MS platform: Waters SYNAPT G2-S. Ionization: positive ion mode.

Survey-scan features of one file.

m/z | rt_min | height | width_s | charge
91.047 | 2.59 | 1.1e2 | 19 | -
140.989 | 2.59 | 1.0e2 | 9 | -
193.155 | 2.59 | 7.6e1 | 9 | -
214.915 | 2.61 | 4.8e2 | 11 | -
143.952 | 2.61 | 2.5e2 | 9 | -
101.958 | 2.61 | 1.2e2 | 11 | -
174.142 | 2.62 | 2.6e2 | 8 | -
154.970 | 2.62 | 1.9e2 | 15 | -
110.001 | 2.62 | 1.4e2 | 8 | -
219.050 | 2.62 | 8.0e1 | 11 | -
125.979 | 2.64 | 3.9e2 | 5 | -
170.090 | 2.64 | 2.6e2 | 7 | -
246.855 | 2.64 | 2.2e2 | 7 | -
429.246 | 2.64 | 2.1e2 | 9 | -
103.948 | 2.64 | 1.6e2 | 18 | -
93.005 | 2.64 | 8.7e1 | 6 | -
134.935 | 2.66 | 5.2e2 | 8 | -
197.122 | 2.66 | 2.7e2 | 8 | -
204.110 | 2.66 | 1.4e2 | 5 | -
222.955 | 2.66 | 1.0e2 | 8 | -
156.036 | 2.67 | 4.8e2 | 6 | -
173.073 | 2.67 | 3.9e2 | 4 | -
195.905 | 2.67 | 2.8e2 | 18 | -
192.944 | 2.67 | 2.4e2 | 8 | -
154.976 | 2.67 | 2.2e2 | 4 | -
88.974 | 2.67 | 2.0e2 | 8 | -
189.937 | 2.67 | 1.5e2 | 25 | -
112.972 | 2.67 | 9.4e1 | 4 | -
214.912 | 2.68 | 5.2e2 | 25 | -
209.924 | 2.68 | 2.9e2 | 30 | -
182.023 | 2.68 | 2.1e2 | 14 | -
127.948 | 2.68 | 2.0e2 | 14 | -
115.956 | 2.68 | 1.3e2 | 15 | -
111.961 | 2.70 | 5.9e2 | 6 | -
94.953 | 2.70 | 1.6e2 | 12 | -
199.144 | 2.70 | 1.0e2 | 4 | -
192.154 | 2.71 | 6.3e2 | 9 | -
126.980 | 2.71 | 4.0e2 | 9 | -
183.108 | 2.71 | 3.6e2 | 23 | -
166.952 | 2.71 | 3.6e2 | 14 | -
268.906 | 2.71 | 2.3e2 | 23 | -
177.123 | 2.71 | 2.3e2 | 10 | -
181.927 | 2.71 | 1.7e2 | 6 | -
116.969 | 2.75 | 5.0e2 | 17 | -
109.962 | 2.75 | 3.6e2 | 19 | -
130.000 | 2.75 | 2.1e2 | 22 | -
168.007 | 2.75 | 2.0e2 | 29 | -
112.948 | 2.75 | 1.6e2 | 14 | -
195.908 | 2.79 | 3.7e2 | 13 | -
542.244 | 2.79 | 1.6e2 | 15 | -
124.967 | 2.79 | 1.2e2 | 15 | -
810.387 | 2.82 | 4.6e2 | 8 | -
218.633 | 2.82 | 3.2e2 | 8 | -
241.880 | 2.85 | 2.4e2 | 23 | -
280.868 | 2.85 | 1.7e2 | 13 | -
96.929 | 2.85 | 1.4e2 | 42 | -
219.172 | 2.85 | 1.1e2 | 21 | -
207.981 | 2.91 | 2.8e2 | 25 | -
94.957 | 2.91 | 2.2e2 | 40 | -
114.960 | 2.91 | 2.0e2 | 17 | -
180.970 | 2.91 | 1.7e2 | 18 | -
307.861 | 2.91 | 1.5e2 | 15 | -
139.956 | 2.97 | 3.0e2 | 11 | -
143.953 | 2.97 | 2.3e2 | 21 | -
159.111 | 2.97 | 2.2e2 | 15 | -
96.964 | 2.97 | 1.6e2 | 15 | -
122.052 | 2.97 | 1.5e2 | 9 | -
229.137 | 3.04 | 5.5e2 | 10 | -
280.097 | 3.04 | 3.8e2 | 11 | -
140.062 | 3.04 | 2.3e2 | 14 | -
70.934 | 3.04 | 2.2e2 | 19 | -
130.001 | 3.04 | 2.2e2 | 34 | -
170.112 | 3.04 | 1.2e2 | 17 | -
230.952 | 3.04 | 1.2e2 | 10 | -
86.946 | 3.07 | 2.4e2 | 11 | -
213.882 | 3.07 | 1.8e2 | 7 | -
136.915 | 3.07 | 1.8e2 | 43 | -
197.015 | 3.07 | 1.6e2 | 12 | -
284.292 | 3.09 | 3.4e2 | 9 | -
177.942 | 3.09 | 1.7e2 | 19 | -
119.078 | 3.09 | 8.2e1 | 11 | -
100.925 | 3.11 | 4.8e2 | 24 | -
86.010 | 3.11 | 1.4e2 | 16 | -
179.102 | 3.11 | 1.3e2 | 11 | -
182.956 | 3.13 | 5.8e2 | 19 | -
154.976 | 3.13 | 3.6e2 | 30 | -
176.979 | 3.13 | 3.4e2 | 19 | -
209.976 | 3.13 | 1.8e2 | 8 | -
140.087 | 3.13 | 1.1e2 | 12 | -
138.982 | 3.13 | 1.1e2 | 22 | -
190.939 | 3.18 | 2.6e2 | 30 | -
114.957 | 3.18 | 2.2e2 | 7 | -
182.979 | 3.18 | 1.4e2 | 17 | -
142.961 | 3.21 | 2.4e2 | 22 | -
174.141 | 3.21 | 1.9e2 | 25 | -
160.064 | 3.21 | 1.7e2 | 6 | -
170.090 | 3.21 | 1.5e2 | 11 | -
279.863 | 3.21 | 8.9e1 | 16 | -
173.072 | 3.23 | 4.6e2 | 9 | -
413.272 | 3.23 | 2.6e2 | 11 | -
181.928 | 3.23 | 2.4e2 | 11 | -
145.027 | 3.23 | 2.1e2 | 21 | -
173.925 | 3.23 | 1.8e2 | 18 | -
272.876 | 3.23 | 1.6e2 | 36 | -
192.142 | 3.23 | 1.6e2 | 13 | -
104.002 | 3.25 | 6.2e2 | 19 | -
214.913 | 3.25 | 5.5e2 | 16 | -
204.118 | 3.25 | 4.4e2 | 28 | -
166.951 | 3.25 | 2.0e2 | 7 | -
93.967 | 3.25 | 1.8e2 | 21 | -
232.887 | 3.25 | 1.2e2 | 18 | -
116.925 | 3.27 | 1.9e2 | 9 | -
157.996 | 3.27 | 1.7e2 | 40 | -
177.953 | 3.27 | 1.3e2 | 26 | -
163.032 | 3.29 | 1.4e2 | 20 | -
194.935 | 3.29 | 1.2e2 | 14 | -
114.977 | 3.29 | 1.1e2 | 13 | -
138.965 | 3.31 | 3.9e2 | 12 | -
99.962 | 3.31 | 3.2e2 | 47 | -
190.933 | 3.31 | 2.2e2 | 9 | -
78.977 | 3.33 | 1.7e2 | 8 | -
199.143 | 3.33 | 1.4e2 | 12 | -
170.093 | 3.33 | 1.3e2 | 16 | -
367.265 | 3.33 | 1.2e2 | 12 | -
230.886 | 3.35 | 5.8e2 | 53 | -
246.860 | 3.35 | 4.8e2 | 12 | -
142.957 | 3.35 | 2.8e2 | 10 | -
280.870 | 3.35 | 2.5e2 | 9 | -
141.928 | 3.35 | 2.4e2 | 21 | -
110.001 | 3.35 | 2.3e2 | 11 | -
189.934 | 3.35 | 2.1e2 | 16 | -
168.006 | 3.35 | 1.9e2 | 9 | -
170.983 | 3.35 | 1.4e2 | 9 | -
181.104 | 3.40 | 3.0e2 | 8 | -
268.910 | 3.40 | 2.1e2 | 47 | -
174.120 | 3.40 | 1.8e2 | 14 | -
94.954 | 3.40 | 1.7e2 | 15 | -
218.924 | 3.40 | 1.2e2 | 13 | -
172.127 | 3.42 | 3.0e2 | 36 | -
182.024 | 3.42 | 1.9e2 | 33 | -
258.883 | 3.42 | 1.6e2 | 13 | -
240.882 | 3.42 | 1.5e2 | 23 | -
195.997 | 3.42 | 1.4e2 | 8 | -
136.925 | 3.43 | 4.6e2 | 17 | -
98.963 | 3.43 | 4.2e2 | 5 | -
161.090 | 3.43 | 3.6e2 | 18 | -
194.115 | 3.43 | 3.1e2 | 12 | -
214.135 | 3.43 | 2.1e2 | 15 | -
168.993 | 3.43 | 2.0e2 | 12 | -
96.930 | 3.43 | 2.0e2 | 9 | -
284.238 | 3.45 | 3.1e2 | 25 | -
86.011 | 3.45 | 2.0e2 | 25 | -
151.915 | 3.45 | 1.4e2 | 10 | -
192.933 | 3.48 | 3.5e2 | 18 | -
197.123 | 3.48 | 3.3e2 | 5 | -
135.074 | 3.48 | 2.4e2 | 5 | -
189.038 | 3.50 | 3.3e2 | 8 | -
153.992 | 3.50 | 1.8e2 | 14 | -
93.006 | 3.50 | 1.0e2 | 22 | -
429.246 | 3.51 | 2.8e2 | 21 | -
86.946 | 3.51 | 2.2e2 | 28 | -
256.092 | 3.51 | 2.0e2 | 8 | -
133.057 | 3.51 | 1.4e2 | 8 | -
137.958 | 3.52 | 5.3e2 | 55 | -
125.981 | 3.52 | 3.5e2 | 8 | -
136.915 | 3.55 | 3.0e2 | 9 | -
170.112 | 3.55 | 2.5e2 | 8 | -
195.998 | 3.55 | 1.6e2 | 12 | -
194.948 | 3.55 | 1.3e2 | 24 | -
60.979 | 3.55 | 8.2e1 | 6 | -
127.972 | 3.56 | 6.4e2 | 6 | -
116.968 | 3.56 | 4.6e2 | 15 | -
124.967 | 3.56 | 1.0e2 | 11 | -
114.960 | 3.60 | 4.8e2 | 12 | -
219.931 | 3.60 | 2.6e2 | 14 | -
152.972 | 3.60 | 2.3e2 | 15 | -
193.914 | 3.60 | 2.2e2 | 6 | -
116.021 | 3.60 | 1.5e2 | 36 | -
187.121 | 3.61 | 2.6e2 | 23 | -
88.973 | 3.61 | 2.1e2 | 8 | -
195.905 | 3.61 | 1.9e2 | 5 | -
191.136 | 3.63 | 4.7e2 | 9 | -
138.956 | 3.63 | 3.1e2 | 11 | -
114.957 | 3.63 | 2.3e2 | 19 | -
138.980 | 3.63 | 2.0e2 | 8 | -
214.138 | 3.64 | 2.2e2 | 13 | -
186.997 | 3.64 | 1.4e2 | 7 | -
134.936 | 3.66 | 4.4e2 | 12 | -
121.964 | 3.66 | 1.5e2 | 12 | -
179.101 | 3.66 | 1.5e2 | 27 | -
100.949 | 3.67 | 4.8e2 | 9 | -
177.942 | 3.67 | 2.7e2 | 4 | -
241.880 | 3.67 | 2.1e2 | 25 | -
91.047 | 3.67 | 2.0e2 | 17 | -
240.117 | 3.67 | 1.8e2 | 5 | -
156.956 | 3.67 | 1.5e2 | 18 | -
105.027 | 3.67 | 1.3e2 | 5 | -
182.980 | 3.67 | 9.7e1 | 8 | -
140.956 | 3.69 | 3.0e2 | 13 | -
121.021 | 3.69 | 1.9e2 | 4 | -
136.069 | 3.69 | 1.7e2 | 14 | -
116.925 | 3.69 | 1.4e2 | 21 | -
103.948 | 3.69 | 1.4e2 | 11 | -
140.988 | 3.69 | 1.3e2 | 13 | -
209.974 | 3.70 | 2.3e2 | 15 | -
182.023 | 3.70 | 2.1e2 | 13 | -
159.110 | 3.70 | 2.1e2 | 22 | -
88.007 | 3.70 | 1.5e2 | 16 | -
301.075 | 3.72 | 3.2e2 | 14 | -
162.931 | 3.72 | 3.2e2 | 8 | -
207.980 | 3.72 | 2.6e2 | 13 | -
219.136 | 3.72 | 2.2e2 | 8 | -
181.981 | 3.72 | 1.4e2 | 5 | -
413.274 | 3.73 | 3.4e2 | 6 | -
122.054 | 3.73 | 2.5e2 | 7 | -
92.959 | 3.73 | 1.7e2 | 24 | -
179.984 | 3.73 | 1.5e2 | 12 | -
124.949 | 3.73 | 1.5e2 | 19 | -
182.956 | 3.76 | 4.9e2 | 10 | -
138.983 | 3.76 | 1.8e2 | 8 | -
284.293 | 3.80 | 3.4e2 | 12 | -
118.080 | 3.80 | 2.6e2 | 6 | -
145.028 | 3.80 | 1.3e2 | 19 | -
190.929 | 3.81 | 3.4e2 | 9 | -
114.977 | 3.81 | 2.6e2 | 5 | -
142.952 | 3.81 | 2.2e2 | 7 | -
189.934 | 3.81 | 2.1e2 | 8 | -
195.115 | 3.81 | 1.6e2 | 12 | -
100.950 | 3.82 | 6.0e2 | 8 | -
330.847 | 3.82 | 1.8e2 | 10 | -
94.957 | 3.82 | 1.3e2 | 9 | -
219.050 | 3.84 | 1.6e2 | 13 | -
131.075 | 3.84 | 1.4e2 | 21 | -
94.953 | 3.84 | 1.3e2 | 13 | -
195.906 | 3.85 | 3.7e2 | 13 | -
120.004 | 3.85 | 2.5e2 | 13 | -
114.999 | 3.85 | 1.4e2 | 12 | -
214.913 | 3.86 | 5.9e2 | 29 | -
166.952 | 3.86 | 3.6e2 | 18 | -
391.290 | 3.86 | 1.7e2 | 7 | -
105.026 | 3.86 | 1.5e2 | 4 | -
158.089 | 3.86 | 1.4e2 | 7 | -
137.960 | 3.88 | 4.0e2 | 9 | -
199.175 | 3.88 | 3.5e2 | 19 | -
284.235 | 3.88 | 2.8e2 | 18 | -
172.973 | 3.88 | 1.9e2 | 6 | -
195.997 | 3.88 | 1.8e2 | 13 | -
150.908 | 3.88 | 1.3e2 | 17 | -
184.987 | 3.90 | 4.0e2 | 6 | -
181.927 | 3.90 | 3.1e2 | 7 | -
140.996 | 3.91 | 4.0e2 | 9 | -
121.966 | 3.91 | 1.3e2 | 7 | -
279.858 | 3.91 | 1.0e2 | 12 | -
140.989 | 3.93 | 3.6e2 | 8 | -
140.955 | 3.93 | 3.1e2 | 10 | -
177.121 | 3.93 | 2.8e2 | 13 | -
92.992 | 3.94 | 2.1e2 | 9 | -
241.880 | 3.94 | 2.0e2 | 5 | -
86.011 | 3.94 | 1.1e2 | 12 | -
182.978 | 3.94 | 1.1e2 | 9 | -
131.924 | 3.96 | 3.0e2 | 10 | -
116.022 | 3.96 | 2.7e2 | 11 | -
197.123 | 3.96 | 2.7e2 | 25 | -
181.979 | 3.96 | 1.4e2 | 12 | -
133.920 | 3.97 | 2.5e2 | 10 | -
101.957 | 3.97 | 2.0e2 | 9 | -
171.143 | 4.01 | 6.2e2 | 26 | -
140.062 | 4.01 | 2.3e2 | 8 | -
145.029 | 4.01 | 1.6e2 | 18 | -
219.929 | 4.01 | 1.5e2 | 9 | -
114.975 | 4.01 | 1.3e2 | 12 | -
232.070 | 4.01 | 1.2e2 | 9 | -
158.966 | 4.01 | 8.6e1 | 8 | -
98.962 | 4.02 | 3.3e2 | 7 | -
151.916 | 4.02 | 2.5e2 | 11 | -
105.026 | 4.02 | 1.6e2 | 11 | -
247.889 | 4.02 | 1.6e2 | 11 | -
272.878 | 4.02 | 1.5e2 | 7 | -
262.859 | 4.02 | 1.4e2 | 7 | -
284.230 | 4.02 | 1.4e2 | 8 | -
282.903 | 4.02 | 1.2e2 | 6 | -
214.135 | 4.04 | 2.4e2 | 13 | -
88.006 | 4.04 | 2.0e2 | 6 | -
111.964 | 4.04 | 1.8e2 | 9 | -
98.978 | 4.04 | 1.5e2 | 8 | -
268.906 | 4.05 | 2.5e2 | 11 | -
207.981 | 4.05 | 2.4e2 | 9 | -
174.143 | 4.05 | 2.3e2 | 4 | -
131.944 | 4.05 | 1.6e2 | 9 | -
280.097 | 4.07 | 5.1e2 | 10 | -
134.935 | 4.07 | 4.2e2 | 5 | -
204.116 | 4.07 | 2.8e2 | 4 | -
122.052 | 4.07 | 1.6e2 | 9 | -
229.139 | 4.08 | 4.6e2 | 13 | -
177.941 | 4.08 | 2.5e2 | 6 | -
170.090 | 4.08 | 2.2e2 | 9 | -
115.956 | 4.08 | 1.7e2 | 7 | -
176.978 | 4.08 | 1.2e2 | 5 | -
114.999 | 4.10 | 2.0e2 | 10 | -
139.957 | 4.11 | 3.1e2 | 4 | -
140.959 | 4.11 | 2.9e2 | 20 | -
135.038 | 4.11 | 2.7e2 | 9 | -
110.002 | 4.11 | 2.2e2 | 12 | -
166.954 | 4.11 | 2.2e2 | 12 | -
199.171 | 4.11 | 1.4e2 | 9 | -
288.920 | 4.11 | 1.4e2 | 7 | -
98.966 | 4.11 | 1.2e2 | 12 | -
222.122 | 4.11 | 1.2e2 | 9 | -
96.964 | 4.11 | 9.3e1 | 7 | -
130.001 | 4.12 | 3.9e2 | 5 | -
142.959 | 4.12 | 3.0e2 | 8 | -
157.078 | 4.12 | 2.6e2 | 11 | -
220.929 | 4.12 | 2.6e2 | 5 | -
209.976 | 4.12 | 1.9e2 | 10 | -
284.235 | 4.14 | 4.2e2 | 13 | -
111.961 | 4.14 | 4.1e2 | 4 | -
131.923 | 4.14 | 3.3e2 | 4 | -
217.101 | 4.14 | 3.0e2 | 4 | -
143.952 | 4.14 | 2.8e2 | 9 | -
172.127 | 4.14 | 2.3e2 | 8 | -
155.967 | 4.14 | 1.3e2 | 14 | -
301.077 | 4.16 | 2.8e2 | 7 | -
95.966 | 4.16 | 2.6e2 | 9 | -
178.905 | 4.16 | 1.6e2 | 8 | -
270.915 | 4.16 | 1.3e2 | 11 | -
112.964 | 4.17 | 3.9e2 | 12 | -
197.124 | 4.17 | 3.5e2 | 9 | -
168.007 | 4.17 | 1.7e2 | 12 | -
124.963 | 4.17 | 1.5e2 | 9 | -
120.005 | 4.17 | 1.4e2 | 8 | -
192.935 | 4.19 | 3.5e2 | 4 | -
268.908 | 4.19 | 3.2e2 | 21 | -
98.978 | 4.19 | 2.8e2 | 6 | -
172.969 | 4.19 | 2.4e2 | 9 | -
94.958 | 4.19 | 2.2e2 | 14 | -
190.929 | 4.19 | 2.1e2 | 27 | -
191.912 | 4.19 | 1.9e2 | 34 | -
218.924 | 4.19 | 1.4e2 | 8 | -
111.962 | 4.23 | 3.5e2 | 8 | -
133.059 | 4.23 | 2.5e2 | 8 | -
209.923 | 4.23 | 4.2e2 | 6 | -
179.057 | 4.23 | 2.7e2 | 20 | -
194.949 | 4.23 | 1.9e2 | 16 | -
130.960 | 4.23 | 1.9e2 | 10 | -
241.880 | 4.23 | 1.7e2 | 8 | -
184.877 | 4.23 | 1.0e2 | 5 | -
125.979 | 4.24 | 5.5e2 | 5 | -
284.292 | 4.24 | 3.2e2 | 13 | -
190.138 | 4.24 | 1.6e2 | 15 | -
178.119 | 4.24 | 1.5e2 | 10 | -
93.967 | 4.24 | 1.5e2 | 12 | -
188.984 | 4.24 | 1.3e2 | 8 | -
116.969 | 4.26 | 4.3e2 | 10 | -
170.089 | 4.26 | 2.4e2 | 11 | -
90.969 | 4.26 | 1.8e2 | 9 | -
285.241 | 4.26 | 1.4e2 | 9 | -
142.955 | 4.27 | 2.9e2 | 12 | -
181.928 | 4.27 | 2.1e2 | 20 | -
236.934 | 4.27 | 1.7e2 | 6 | -
161.089 | 4.29 | 4.4e2 | 4 | -
429.244 | 4.29 | 2.3e2 | 4 | -
174.121 | 4.29 | 2.2e2 | 14 | -
109.962 | 4.29 | 2.1e2 | 23 | -
174.143 | 4.29 | 1.7e2 | 10 | -
140.062 | 4.29 | 1.3e2 | 6 | -
191.934 | 4.30 | 4.7e2 | 7 | -
149.016 | 4.30 | 3.6e2 | 10 | -
135.037 | 4.30 | 2.2e2 | 8 | -
307.857 | 4.30 | 1.9e2 | 5 | -
189.931 | 4.30 | 1.8e2 | 12 | -
162.107 | 4.30 | 1.4e2 | 12 | -
242.886 | 4.30 | 1.4e2 | 7 | -
204.958 | 4.32 | 1.3e2 | 9 | -
214.913 | 4.33 | 5.6e2 | 24 | -
192.154 | 4.33 | 5.1e2 | 23 | -
219.051 | 4.33 | 3.8e2 | 4 | -
114.961 | 4.33 | 3.7e2 | 10 | -
122.053 | 4.33 | 3.1e2 | 6 | -
204.120 | 4.33 | 2.8e2 | 3 | -
413.271 | 4.33 | 2.6e2 | 14 | -
184.880 | 4.33 | 1.8e2 | 14 | -
105.027 | 4.33 | 1.2e2 | 6 | -
99.962 | 4.34 | 3.7e2 | 14 | -
183.107 | 4.34 | 3.5e2 | 14 | -
429.249 | 4.34 | 1.5e2 | 5 | -
240.882 | 4.34 | 1.2e2 | 15 | -
177.941 | 4.35 | 1.9e2 | 12 | -
96.964 | 4.35 | 1.6e2 | 4 | -
135.073 | 4.35 | 1.4e2 | 9 | -
229.136 | 4.37 | 3.4e2 | 11 | -
118.079 | 4.37 | 3.2e2 | 13 | -
182.023 | 4.37 | 1.6e2 | 4 | -
155.968 | 4.37 | 9.0e1 | 7 | -
191.140 | 4.38 | 5.5e2 | 8 | -
170.973 | 4.38 | 5.4e2 | 12 | -
100.924 | 4.38 | 3.3e2 | 10 | -
141.977 | 4.38 | 3.2e2 | 14 | -
98.963 | 4.38 | 3.0e2 | 16 | -
187.120 | 4.38 | 1.4e2 | 9 | -
137.957 | 4.40 | 5.5e2 | 19 | -
